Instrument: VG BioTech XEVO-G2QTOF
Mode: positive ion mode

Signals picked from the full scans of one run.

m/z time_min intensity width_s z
264.128 2.32 7.1e2 2 -
297.146 2.32 9.4e2 6 -
278.610 2.32 3.8e2 1 -
240.611 2.32 5.4e2 2 -
428.155 2.32 4.2e2 2 -
414.196 2.32 4.5e2 3 -
357.236 2.32 4.0e2 2 -
121.066 2.33 6.3e2 3 -
166.419 2.33 4.4e2 2 -
188.037 2.33 1.1e3 3 -
602.209 2.33 7.9e2 3 -
636.252 2.33 4.6e2 1 -
322.214 2.33 4.2e2 1 -
278.103 2.33 3.9e2 2 -
265.138 2.33 4.2e2 1 -
427.156 2.34 1.1e3 2 -
301.606 2.34 5.5e2 2 -
227.101 2.34 4.1e2 1 -
499.233 2.34 4.1e2 1 -
433.158 2.34 4.4e2 1 -
371.146 2.34 4.2e2 1 -
665.258 2.34 4.0e2 3 -
385.179 2.35 5.6e2 1 -
426.165 2.35 5.2e2 1 -
409.140 2.35 4.1e2 1 -
631.216 2.35 3.9e2 1 -
130.966 2.35 5.1e2 4 -
232.097 2.35 4.2e2 2 -
425.164 2.35 1.0e3 1 -
413.199 2.35 4.0e2 1 -
316.164 2.35 3.8e2 2 -
264.127 2.36 6.7e2 1 -
636.258 2.36 4.8e2 2 -
400.153 2.36 6.2e2 3 -
322.216 2.36 4.4e2 1 -
636.249 2.36 5.3e2 2 -
110.019 2.36 4.4e2 3 -
227.103 2.37 8.7e2 2 1
385.172 2.37 4.1e2 1 -
425.162 2.37 1.0e3 2 -
605.228 2.37 5.5e2 3 -
278.127 2.37 5.3e2 1 -
130.049 2.37 5.2e2 2 -
663.234 2.37 4.5e2 1 -
158.002 2.37 6.6e2 7 -
125.064 2.37 5.4e2 1 -
202.951 2.37 5.0e2 2 -
631.210 2.37 4.0e2 1 1
247.108 2.37 6.5e2 2 -
634.233 2.37 4.8e2 3 -
602.204 2.38 5.8e2 1 -
457.180 2.38 3.9e2 1 -
294.113 2.38 8.0e2 1 1
406.199 2.38 5.6e2 2 -
263.106 2.38 3.9e2 1 -
278.125 2.38 6.9e2 2 -
262.103 2.38 5.3e2 1 -
424.153 2.38 4.8e2 2 -
281.140 2.38 6.1e2 2 -
278.608 2.38 4.8e2 3 -
141.959 2.38 4.3e2 1 -
457.173 2.38 4.3e2 2 -
337.174 2.38 4.1e2 1 -
265.129 2.38 4.2e2 2 -
264.130 2.39 4.5e2 1 -
605.241 2.39 4.3e2 1 1
262.107 2.39 1.1e3 3 -
586.219 2.39 4.5e2 1 -
294.108 2.39 5.5e2 1 -
406.196 2.39 5.1e2 1 -
633.242 2.39 3.9e2 1 -
322.211 2.40 1.1e3 3 -
601.199 2.40 9.3e2 1 -
497.240 2.40 6.8e2 1 1
529.269 2.40 4.3e2 1 -
267.128 2.40 4.4e2 1 -
252.106 2.41 4.8e2 1 -
89.107 2.41 5.1e2 2 -
254.148 2.41 8.8e2 3 -
503.274 2.41 5.4e2 2 -
254.144 2.42 1.2e3 1 -
232.096 2.42 1.0e3 2 -
267.135 2.42 9.9e2 4 -
202.109 2.42 5.9e2 1 -
283.131 2.42 4.0e2 3 -
115.086 2.43 9.1e2 2 -
497.239 2.43 8.2e2 3 -
204.103 2.43 6.9e2 2 -
601.205 2.43 8.2e2 1 -
202.106 2.43 4.4e2 2 -
236.117 2.43 3.8e2 2 -
308.199 2.43 3.8e2 1 -
266.126 2.44 4.5e2 1 -
115.088 2.44 6.9e2 1 -
601.195 2.44 6.6e2 1 -
322.213 2.44 8.6e2 4 -
254.151 2.44 5.6e2 1 -
605.232 2.45 5.9e2 2 1
126.073 2.45 5.6e2 1 -
280.142 2.45 7.9e2 1 -
